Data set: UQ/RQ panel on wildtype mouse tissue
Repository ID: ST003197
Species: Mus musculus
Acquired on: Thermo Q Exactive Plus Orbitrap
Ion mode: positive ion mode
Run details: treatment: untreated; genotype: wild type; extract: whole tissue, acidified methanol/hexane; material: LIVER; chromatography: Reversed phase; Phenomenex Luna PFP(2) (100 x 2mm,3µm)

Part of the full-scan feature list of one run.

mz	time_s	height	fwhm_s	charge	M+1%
906.630	681	3.0e4	2	-	-
856.600	681	2.6e4	4	-	-
912.546	681	2.3e4	8	-	-
752.544	681	1.7e4	2	-	-
774.575	682	2.5e4	1	-	-
854.568	682	2.1e4	9	-	-
774.585	682	2.8e4	2	-	-
862.506	682	2.0e4	2	-	-
760.295	683	2.0e4	2	-	-
900.521	683	1.6e4	1	-	-
911.543	683	3.3e4	30	-	-
866.506	683	2.0e4	1	-	-
800.637	683	1.9e4	2	-	-
907.514	683	1.7e4	3	-	-
926.515	684	2.0e4	12	1	55
868.535	684	1.9e4	1	-	-
842.530	684	1.8e4	4	1	76
867.493	684	1.7e4	1	-	-
802.542	684	1.6e4	3	-	-
890.572	684	1.8e4	1	-	-
800.626	685	1.9e4	1	-	-
877.562	685	2.5e4	3	-	-
907.494	685	1.8e4	1	-	-
760.294	685	1.9e4	2	-	-
848.557	685	1.8e4	2	-	-
911.553	686	3.0e4	4	-	-
818.574	686	1.8e4	3	-	-
749.530	686	2.1e4	3	-	-
874.530	687	1.7e4	2	-	-
912.533	687	1.9e4	1	-	-
854.568	687	1.8e4	3	1	51
842.535	687	1.7e4	1	1	68
912.551	687	2.2e4	1	-	-
862.520	687	1.9e4	10	-	-
854.580	688	1.8e4	2	-	-
926.511	688	1.6e4	2	-	-
866.486	689	1.7e4	1	-	-
774.580	689	3.3e4	1	-	-
856.576	689	1.9e4	3	-	-
839.560	689	1.8e4	3	-	-
